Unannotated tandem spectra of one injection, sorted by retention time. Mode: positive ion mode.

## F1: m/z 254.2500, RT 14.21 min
        M/Z  norm. int.
=======================
    97.1010          10
   114.1307           9
   116.9913           8
   123.0409           6
   148.0383          11
   156.1772          10
   185.8941           5
   194.1532          11
   201.1620           6
   212.2425          27
   213.2440          10
   214.0621           7
   239.1564          15
   254.2476         100

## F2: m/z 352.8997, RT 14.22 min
        M/Z  norm. int.
=======================
    80.9496           7
    82.9441           7
    90.9772          18
    96.9203          11
   137.0539          12
   139.0751           7
   176.0611           9
   178.0181           8
   206.9048          10
   216.9237         100
   217.9342           8
   218.9293          10
   226.8809           8
   226.9550          44
   236.9256          12
   239.0643          14
   241.1087           6
   254.9800          10
   280.1199           8
   291.1509           8
   297.0989           9
   305.9630          11
   307.0749           7
   309.9731          10
   315.0785           8
   351.1537           7
   351.1821           8
   351.2144          11

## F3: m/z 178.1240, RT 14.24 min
        M/Z  norm. int.
=======================
   119.0517          14
   136.0836           7
   138.0997          10
   139.0955           5
   178.1252         100

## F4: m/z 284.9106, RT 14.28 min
        M/Z  norm. int.
=======================
    80.9500          44
    82.9463          13
    85.1036           9
    90.9797          30
    91.9848          17
   139.1447           6
   149.9380           6
   151.0095          11
   158.0278          11
   158.9621          13
   197.0585           6
   202.0909          12
   203.0388           6
   210.1322           8
   215.9025          13
   216.9238         100
   217.9278           7
   218.9214          17
   222.8662          10
   233.9080          17
   235.8835          11
   242.2881          11
   251.9147           9
   253.0988          10
   261.8983           6
   281.9062           9
   283.1199          10
   283.1502           8

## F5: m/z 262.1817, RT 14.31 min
        M/Z  norm. int.
=======================
    80.9486           5
    82.9434           2
   142.0766           4
   161.0581           2
   161.0991           3
   162.0535           2
   189.0861           2
   200.8617           2
   202.0972           3
   203.0698           5
   205.0104           1
   219.1269           3
   222.0054           2
   233.9051           2
   245.1647           4
   262.1826         100

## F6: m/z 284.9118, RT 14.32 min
        M/Z  norm. int.
=======================
    80.9487         100
    82.9474          13
    87.9777          14
    90.9792          25
    97.0659           7
   104.0119          11
   148.9356          10
   148.9829          11
   154.9427          10
   210.8839          11
   216.8938          17
   216.9249          56
   218.9215           8
   218.9799          12
   220.8734           9
   232.8720          11
   242.9954          12
   244.1564          13
   261.8991          10
   263.9018          10
   279.9077          13
   283.1259           8
   283.1632           9
   283.2310          10
   283.2868          12
   284.9085          11

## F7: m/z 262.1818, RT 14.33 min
        M/Z  norm. int.
=======================
    80.9491           2
    82.9464           2
    90.9769           2
   128.9539           2
   149.0610           5
   158.0255           2
   161.0627           2
   164.1033           2
   189.0904           2
   196.8625           2
   202.0956           1
   206.8971           2
   217.1569           2
   220.8635           4
   222.8703           2
   235.8941           2
   245.1562           4
   258.9663           1
   262.1816         100

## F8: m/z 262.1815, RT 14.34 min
        M/Z  norm. int.
=======================
    90.9805           2
   107.9684           2
   118.9696           2
   125.0838           2
   126.0512           2
   140.9754           2
   149.0607           2
   161.0959           1
   165.0984           3
   180.8744           2
   189.0875           2
   194.0083           1
   196.0010           1
   203.1075           2
   206.1055           1
   236.1761           2
   245.1472           1
   260.0681           2
   260.1765           2
   262.1818         100

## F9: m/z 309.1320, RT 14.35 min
        M/Z  norm. int.
=======================
    80.9497          32
    90.9774          14
    99.1162           7
   111.1187          13
   125.0231           5
   128.0031          11
   138.9043          11
   175.0367          15
   202.0433           7
   223.0968           8
   242.9358          12
   248.1411          11
   268.2986          12
   270.1692          13
   270.2780           8
   274.1032          11
   307.1535           5
   309.1323         100

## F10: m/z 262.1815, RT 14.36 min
        M/Z  norm. int.
=======================
    80.9425           3
   135.0104           5
   144.9939           7
   145.9119           5
   146.0617           3
   147.0837           5
   149.0620           4
   150.1032           4
   180.8713           4
   189.0948           7
   205.1252           6
   216.1147           6
   238.0008           5
   245.1612           6
   247.1660           5
   262.1830         100

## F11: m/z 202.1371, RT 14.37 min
        M/Z  norm. int.
=======================
   115.9630           5
   120.0614         100
   121.0618           8
   122.0564          12
   133.9789           8
   135.0051          19
   135.9935          13
   143.0758           9
   146.0753           6
   151.0017           9
   177.9886          10
   202.1375          60

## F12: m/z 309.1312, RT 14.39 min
        M/Z  norm. int.
=======================
    80.9493          10
    82.9455          13
    90.9764           9
   138.9078           6
   142.9046           5
   173.0932          10
   174.9965           7
   175.0343           6
   190.9015           7
   193.0836           7
   199.8703           6
   240.1261           7
   242.8472          12
   249.2609           8
   250.1179           9
   251.1234          11
   261.9700           6
   262.0522           7
   272.9076           6
   309.1317         100

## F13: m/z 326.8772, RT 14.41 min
        M/Z  norm. int.
=======================
    82.9447          12
    90.9769          34
    95.0506          13
   116.9772          11
   132.9852           8
   134.0224          13
   135.0022          12
   158.9667         100
   163.1263           8
   177.0071           8
   181.1402          10
   196.8641          11
   197.0800           8
   207.8662          10
   208.9213           8
   215.0320          14
   218.8683          12
   233.9074          14
   238.8823          16
   241.1272          17
   261.8970          12
   264.8854           8
   279.9006          13
   283.1486           8
   302.9212          10
   325.1502          12
   325.1769           9
   325.2681           9

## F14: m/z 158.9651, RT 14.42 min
        M/Z  norm. int.
=======================
    90.9789         100
   158.9657          14

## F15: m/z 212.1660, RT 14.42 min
        M/Z  norm. int.
=======================
    97.1004           3
   121.8694           4
   128.1053           5
   130.0875         100
   131.0924           4
   148.9771           4
   150.9913           5
   168.0725           5
   170.0717           4
   170.1787          12
   171.1900           4
   173.0967           3
   195.1149           7
   212.1675          61

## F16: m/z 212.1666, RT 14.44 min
        M/Z  norm. int.
=======================
    82.9431           9
   129.0531           7
   130.0884         100
   131.0875          11
   153.1677           6
   156.1075           7
   170.1922          17
   212.1690          59

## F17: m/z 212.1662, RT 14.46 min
        M/Z  norm. int.
=======================
    82.9403           5
   119.0603           6
   127.0365           8
   130.0863         100
   156.1008           5
   170.1875           9
   173.0937           6
   196.1373           7
   197.1111           8
   212.1698          74

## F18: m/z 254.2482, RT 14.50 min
        M/Z  norm. int.
=======================
    80.9452           7
   111.1183          12
   139.1473           9
   155.1263           5
   196.8663           5
   209.2151           8
   212.2362          19
   229.0188           5
   254.2507         100

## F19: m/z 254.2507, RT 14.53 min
        M/Z  norm. int.
=======================
    84.0908          10
   103.0421          11
   132.0945           9
   159.9903           9
   171.1082          14
   185.8899           9
   211.9050          13
   212.2398          30
   213.2446           7
   237.2301           7
   254.2487         100

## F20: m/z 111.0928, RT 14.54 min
        M/Z  norm. int.
=======================
    79.0007          11
    87.0046           9
    96.0094          29
    97.0089          16
   100.0147          15
   106.0161          15
   109.0182           5
   111.0919         100

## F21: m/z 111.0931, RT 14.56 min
        M/Z  norm. int.
=======================
    79.9220          25
    88.0040          26
    97.0133          51
    99.0164          27
   100.0144          26
   101.9478          21
   106.0145          22
   111.0930         100

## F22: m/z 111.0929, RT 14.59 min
        M/Z  norm. int.
=======================
    86.9883          14
    87.0075          36
    88.0047          18
    93.0469           9
    96.0105          59
    97.0113           8
   106.0179          23
   111.0921         100

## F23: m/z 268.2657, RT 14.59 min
        M/Z  norm. int.
=======================
    82.9439           7
    83.0854           6
    90.9776           5
   111.1217           9
   128.1458           8
   135.0065          13
   155.0590          10
   198.2229           6
   198.8560           5
   208.9034          10
   213.1653           5
   226.2618           9
   253.1557           8
   268.2636         100

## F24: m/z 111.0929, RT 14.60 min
        M/Z  norm. int.
=======================
    78.0039          22
    87.0113          23
    88.0103          16
    96.0119          45
   101.0157          18
   106.0137          24
   109.0182          25
   111.0923         100

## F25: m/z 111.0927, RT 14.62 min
        M/Z  norm. int.
=======================
    78.0027           7
    88.0061          10
    88.1228           9
    97.0118          33
   106.0176          18
   109.0150           8
   111.0939         100

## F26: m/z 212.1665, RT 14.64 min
        M/Z  norm. int.
=======================
    83.0857           6
    97.0971           5
   130.0879         100
   131.0909           5
   153.1639           4
   170.1885           4
   173.0935           3
   212.1666          80

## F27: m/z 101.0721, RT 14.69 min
        M/Z  norm. int.
=======================
    79.9986           3
    89.0037           9
    95.0578           4
    97.0077           1
    98.0088          21
    99.0079           3
   101.0722         100

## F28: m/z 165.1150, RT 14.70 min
        M/Z  norm. int.
=======================
   118.9688          10
   119.9772           5
   124.0094          12
   124.0609           6
   124.0847          11
   125.0810           6
   129.9452           9
   135.9734           5
   147.0563           7
   148.0899          22
   149.0915           7
   165.1160         100

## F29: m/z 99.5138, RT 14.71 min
        M/Z  norm. int.
=======================
    78.0013           4
    78.9971           6
    80.0041           3
    87.0059          22
    88.0061          32
    89.0029          10
    96.0111          16
    97.0110         100
    98.0102           8

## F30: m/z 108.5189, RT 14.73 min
        M/Z  norm. int.
=======================
    80.9394           9
    86.0095          24
    87.0051          59
    88.0011          10
    91.0568           8
    95.0130          23
    95.0364          10
    96.0101         100
    96.0702           6
    96.1198           5
    97.0105          30
    98.0156          63
    99.9487          14
   106.0162          15

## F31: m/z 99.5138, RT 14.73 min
        M/Z  norm. int.
=======================
    77.9998           6
    78.9996           6
    87.0062          59
    88.0057          33
    90.0693           5
    95.0918           3
    96.0113          23
    97.0110         100
    98.0077          17

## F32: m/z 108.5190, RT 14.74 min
        M/Z  norm. int.
=======================
    85.9943          10
    86.0081          41
    87.0051         100
    87.9906          10
    88.0055          16
    95.0139          32
    95.0469           3
    96.0118          60
    97.9548          13
    98.0161          54
    99.9486          12
   100.0162           9
   103.0215           9
   103.0576          10
   106.0156           9

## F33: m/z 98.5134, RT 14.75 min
        M/Z  norm. int.
=======================
    86.0094           6
    87.0053         100
    88.0054           9
    88.9560          16
    89.9546           3
    90.9497           5
    92.9486           3
    95.0154          11
    96.0116          63
    97.0101          37

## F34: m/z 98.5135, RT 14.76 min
        M/Z  norm. int.
=======================
    78.0009          14
    79.0189           3
    82.9991           4
    86.0076          13
    86.0885           3
    87.0055         100
    88.0059          24
    95.0142           7
    96.0104          77
    97.0095           8

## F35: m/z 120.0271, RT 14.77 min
        M/Z  norm. int.
=======================
    76.9346          35
    78.9325         100
    85.9455          33
    90.8947          29
    90.9487          31
    97.0169          47
    97.0318          39
   107.9448          31
   108.0197          76
   111.0223          32
   111.9693          27
   113.9681          28

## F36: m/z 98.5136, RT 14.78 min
        M/Z  norm. int.
=======================
    77.0039           3
    78.0002          10
    79.0014           4
    82.9974           3
    86.0077          13
    87.0061          86
    89.0074           4
    95.0145          12
    96.0106         100
    97.0120          10

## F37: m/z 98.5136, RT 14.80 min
        M/Z  norm. int.
=======================
    77.0029           4
    78.0006           8
    82.9985           5
    86.0084           7
    87.0052         100
    88.0071           6
    95.0140           5
    96.0108          89
    97.0100          14

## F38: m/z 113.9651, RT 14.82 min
        M/Z  norm. int.
=======================
    90.9488          32
   100.9447           7
   108.0138           2
   108.9603           3
   113.9645         100

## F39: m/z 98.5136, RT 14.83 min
        M/Z  norm. int.
=======================
    78.0003          16
    86.0079           6
    87.0054         100
    88.0043           4
    90.9485           6
    95.0141           5
    96.0109          83

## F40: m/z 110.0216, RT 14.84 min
        M/Z  norm. int.
=======================
    78.0001          10
    86.0079          10
    87.0057         100
    95.0136           9
    96.0107          51
    98.0159           7
    99.0148          29
    99.9503           4
   105.0163           7

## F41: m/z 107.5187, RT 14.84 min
        M/Z  norm. int.
=======================
    79.0471          45
    86.0080         100
    88.9536          39
    89.9417          30
    90.9492          30
    93.0244          77
    95.0137          52
    96.0105          44
    98.0091          39

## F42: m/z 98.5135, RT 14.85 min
        M/Z  norm. int.
=======================
    78.0007           9
    82.9991           5
    86.0081          12
    87.0059         100
    90.9492           7
    95.0130           6
    96.0106         100

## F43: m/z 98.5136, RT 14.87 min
        M/Z  norm. int.
=======================
    78.0009           4
    86.0081          10
    87.0059         100
    90.9492           6
    95.0123           4
    96.0112          84

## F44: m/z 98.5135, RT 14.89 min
        M/Z  norm. int.
=======================
    77.0031           3
    78.0003           6
    86.0089           4
    87.0056         100
    90.9486           8
    95.0127           8
    96.0106          92

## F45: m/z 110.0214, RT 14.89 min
        M/Z  norm. int.
=======================
    78.0005          10
    86.0086          10
    87.0058         100
    90.9496           3
    96.0110          68
    98.0161           5
    99.0145          33
   105.0161           7
   110.0215           3

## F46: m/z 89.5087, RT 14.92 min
        M/Z  norm. int.
=======================
    77.9998           9
    86.0081           9
    87.0055         100

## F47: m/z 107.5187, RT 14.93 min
        M/Z  norm. int.
=======================
    77.0025          29
    84.0168          62
    86.0071         100
    88.9541          22
    93.0228          54
    95.0130          67
   104.0191          28
   105.0162          27

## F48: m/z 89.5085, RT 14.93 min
        M/Z  norm. int.
=======================
    78.0006           8
    86.0079          10
    87.0056         100

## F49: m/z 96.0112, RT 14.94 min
        M/Z  norm. int.
=======================
    77.0019           6
    77.9998           7
    81.9379           3
    82.0008           4
    86.0080          34
    87.0060         100
    90.9498          12
    96.0115          36

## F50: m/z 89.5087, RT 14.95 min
        M/Z  norm. int.
=======================
    78.0000           8
    87.0058         100

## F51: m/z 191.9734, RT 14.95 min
        M/Z  norm. int.
=======================
    89.9418          10
    90.9492          19
    92.9014          13
   107.9635          13
   111.9845          17
   113.9634          15
   119.9775          13
   120.9668          10
   121.9660          18
   131.9740          18
   132.9605          39
   141.9689          12
   144.9598          10
   148.9928          16
   149.9630          23
   149.9866          22
   150.9711         100
   153.9783          10
   155.9780          13
   162.9894          18
   164.9872          73
   167.9697          27
   168.9480          13
   172.9861          15
   173.9824          13
   174.9801          28
   178.9563          11
   188.9209          13

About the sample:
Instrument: maXis
Run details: run type: blank
Title: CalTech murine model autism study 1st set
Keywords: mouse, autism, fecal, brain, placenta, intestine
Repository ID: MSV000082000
